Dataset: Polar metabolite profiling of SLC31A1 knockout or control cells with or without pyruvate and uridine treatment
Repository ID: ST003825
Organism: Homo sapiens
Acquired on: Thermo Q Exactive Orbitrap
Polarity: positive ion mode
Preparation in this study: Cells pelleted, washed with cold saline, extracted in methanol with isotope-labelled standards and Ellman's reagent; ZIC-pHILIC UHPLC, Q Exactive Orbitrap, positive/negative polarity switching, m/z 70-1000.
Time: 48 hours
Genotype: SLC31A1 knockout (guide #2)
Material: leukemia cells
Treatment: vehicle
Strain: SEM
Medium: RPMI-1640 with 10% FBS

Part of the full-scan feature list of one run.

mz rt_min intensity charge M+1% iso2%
794.798 18.27 5.2e4 - - -
758.727 18.27 5.0e4 - - -
160.060 18.27 3.4e4 - - -
396.872 18.29 4.0e5 - - -
144.933 18.29 2.6e5 - - -
128.915 18.29 2.4e5 - - -
540.795 18.29 1.7e5 - - -
562.774 18.29 1.4e5 - - -
730.737 18.29 1.2e5 - - -
374.891 18.29 1.1e5 - - -
938.720 18.29 9.1e4 - - -
414.845 18.29 7.2e4 - - -
586.755 18.29 6.3e4 - - -
970.659 18.29 5.9e4 - - -
213.160 18.29 5.6e4 - - -
112.095 18.29 4.5e4 - - -
218.949 18.29 3.7e4 - - -
584.756 18.32 2.9e5 - - -
518.812 18.32 2.5e5 - - -
664.793 18.32 1.9e5 - - -
624.772 18.32 1.7e5 - - -
646.755 18.32 1.7e5 - - -
748.768 18.32 1.5e5 - - -
690.715 18.32 1.4e5 - - -
854.732 18.32 1.2e5 - - -
624.746 18.32 1.0e5 - - -
832.754 18.32 8.8e4 - - -
642.807 18.32 8.8e4 - - -
452.814 18.32 8.6e4 - - -
814.718 18.32 8.1e4 - - -
420.853 18.32 7.4e4 - - -
932.710 18.32 7.2e4 - - -
226.910 18.32 6.9e4 - - -
792.734 18.32 5.8e4 - - -
239.149 18.32 5.3e4 - - -
808.709 18.32 4.4e4 - - -
250.051 18.32 4.1e4 - - -
90.055 18.32 4.0e4 - - -
518.786 18.34 3.1e5 - - -
456.811 18.34 2.8e5 - - -
686.771 18.34 1.9e5 - - -
580.811 18.34 1.8e5 - - -
600.731 18.34 1.7e5 - - -
708.754 18.34 1.5e5 - - -
668.738 18.34 1.3e5 - - -
290.910 18.34 1.2e5 - - -
662.730 18.34 1.1e5 - - -
160.894 18.34 1.1e5 - - -
684.708 18.34 9.0e4 - - -
706.690 18.34 8.7e4 - - -
640.721 18.34 7.8e4 - - -
171.138 18.34 7.8e4 - - -
726.789 18.34 6.9e4 - - -
830.693 18.34 5.9e4 - - -
250.902 18.34 5.1e4 - - -
560.827 18.34 4.5e4 - - -
296.131 18.34 4.0e4 - - -
170.118 18.34 3.6e4 - - -
496.830 18.37 3.2e5 - - -
144.921 18.37 2.9e5 - - -
558.828 18.37 2.9e5 - - -
602.794 18.37 1.6e5 - - -
578.749 18.37 1.1e5 - - -
144.882 18.37 1.0e5 - - -
144.916 18.37 6.2e4 - - -
144.910 18.37 5.4e4 - - -
251.185 18.37 5.2e4 - - -
138.055 18.37 4.7e4 - - -
602.730 18.37 4.6e4 - - -
582.810 18.37 4.2e4 - - -
812.657 18.37 3.4e4 - - -
494.767 18.39 3.9e5 - - -
434.829 18.39 3.6e5 - - -
284.876 18.39 1.9e5 - - -
450.803 18.39 1.8e5 - - -
596.786 18.39 1.5e5 - - -
680.762 18.39 1.3e5 - - -
702.745 18.39 1.1e5 - - -
640.746 18.39 1.1e5 - - -
724.728 18.39 1.0e5 - - -
352.844 18.39 9.1e4 - - -
786.726 18.39 7.8e4 - - -
315.174 18.39 6.3e4 - - -
762.680 18.39 5.7e4 - - -
498.829 18.39 5.5e4 - - -
722.665 18.39 4.9e4 - - -
682.761 18.39 4.4e4 - - -
598.784 18.39 4.2e4 - - -
208.154 18.39 3.6e4 - - -
620.763 18.39 3.5e4 - - -
126.128 18.39 3.0e4 - - -
412.846 18.42 2.4e5 - - -
574.803 18.42 2.3e5 - - -
512.804 18.42 2.2e5 - - -
240.886 18.42 2.0e5 - - -
534.761 18.42 1.8e5 - - -
472.785 18.42 1.8e5 - - -
430.792 18.42 1.3e5 - - -
556.765 18.42 1.2e5 - - -
616.701 18.42 1.0e5 - - -
496.766 18.42 9.9e4 - - -
144.982 18.42 9.7e4 - - -
160.907 18.42 9.2e4 - - -
346.849 18.42 8.0e4 - - -
656.721 18.42 6.9e4 - - -
222.917 18.42 6.3e4 - - -
160.910 18.42 6.2e4 - - -
122.946 18.42 6.1e4 - - -
151.097 18.42 5.7e4 - - -
948.680 18.42 5.2e4 - - -
246.882 18.42 4.9e4 - - -
536.759 18.42 4.9e4 - - -
86.060 18.42 4.6e4 - - -
390.865 18.42 4.6e4 - - -
139.050 18.42 4.6e4 - - -
536.785 18.42 4.4e4 - - -
160.912 18.42 4.2e4 - - -
784.663 18.42 4.2e4 - - -
514.802 18.42 4.0e4 - - -
636.737 18.42 3.6e4 - - -
530.777 18.42 3.4e4 - - -
80.954 18.44 3.1e5 - - -
244.884 18.44 2.4e5 - - -
344.839 18.44 1.8e5 - - -
534.786 18.44 1.5e5 - - -
618.764 18.44 1.3e5 - - -
144.880 18.44 1.2e5 - - -
746.712 18.44 9.5e4 - - -
340.803 18.44 8.4e4 - - -
550.761 18.44 7.4e4 - - -
406.774 18.44 7.4e4 - - -
802.701 18.44 6.8e4 - - -
430.819 18.44 4.4e4 - - -
458.809 18.44 4.2e4 - - -
986.638 18.44 4.1e4 - - -
79.990 18.44 3.7e4 - - -
276.831 18.44 3.6e4 - - -
704.744 18.44 3.2e4 - - -
162.055 18.44 3.2e4 - - -
114.111 18.44 2.9e4 - - -
202.892 18.47 3.7e5 - - -
298.813 18.47 3.7e5 - - -
328.865 18.47 3.4e5 - - -
366.820 18.47 3.2e5 - - -
404.776 18.47 2.4e5 - - -
444.769 18.47 1.8e5 - - -
260.857 18.47 1.8e5 - - -
160.896 18.47 1.5e5 - - -
160.908 18.47 1.4e5 - - -
300.811 18.47 1.4e5 - - -
164.898 18.47 1.0e5 - - -
718.720 18.47 9.7e4 - - -
466.777 18.47 8.8e4 - - -
550.735 18.47 8.3e4 - - -
526.715 18.47 8.0e4 - - -
678.699 18.47 7.0e4 - - -
368.818 18.47 6.9e4 - - -
306.882 18.47 6.6e4 - - -
446.767 18.47 6.2e4 - - -
75.055 18.47 5.6e4 - - -
632.675 18.47 5.3e4 - - -
474.847 18.47 5.3e4 - - -
886.682 18.47 5.3e4 - - -
566.731 18.47 4.9e4 - - -
768.689 18.47 4.5e4 - - -
212.912 18.47 4.4e4 - - -
614.754 18.47 4.3e4 - - -
566.705 18.47 3.9e4 - - -
818.674 18.47 3.7e4 - - -
114.066 18.47 3.7e4 - - -
606.750 18.47 3.6e4 - - -
176.092 18.47 3.2e4 - - -
122.006 18.47 3.0e4 - - -
338.805 18.49 3.4e5 - - -
96.928 18.49 2.7e5 - - -
510.741 18.49 2.1e5 - - -
129.139 18.49 1.7e5 - - -
428.820 18.49 1.6e5 - - -
590.777 18.49 1.2e5 - - -
218.866 18.49 1.2e5 - - -
612.756 18.49 1.2e5 - - -
203.223 18.49 1.1e5 - - -
194.118 18.49 1.1e5 - - -
196.938 18.49 1.0e5 - - -
528.779 18.49 9.7e4 - - -
696.737 18.49 9.6e4 - - -
488.759 18.49 8.9e4 - - -
594.723 18.49 8.5e4 - - -
327.007 18.49 8.0e4 - - -
444.794 18.49 7.9e4 - - -
460.743 18.49 6.4e4 - - -
160.955 18.49 6.2e4 - - -
576.801 18.49 5.5e4 - - -
420.750 18.49 5.3e4 - - -
384.793 18.49 5.1e4 - - -
650.713 18.49 4.8e4 - - -
81.045 18.49 4.7e4 - - -
346.837 18.49 4.7e4 - - -
712.710 18.49 4.6e4 - - -
490.822 18.49 4.6e4 - - -
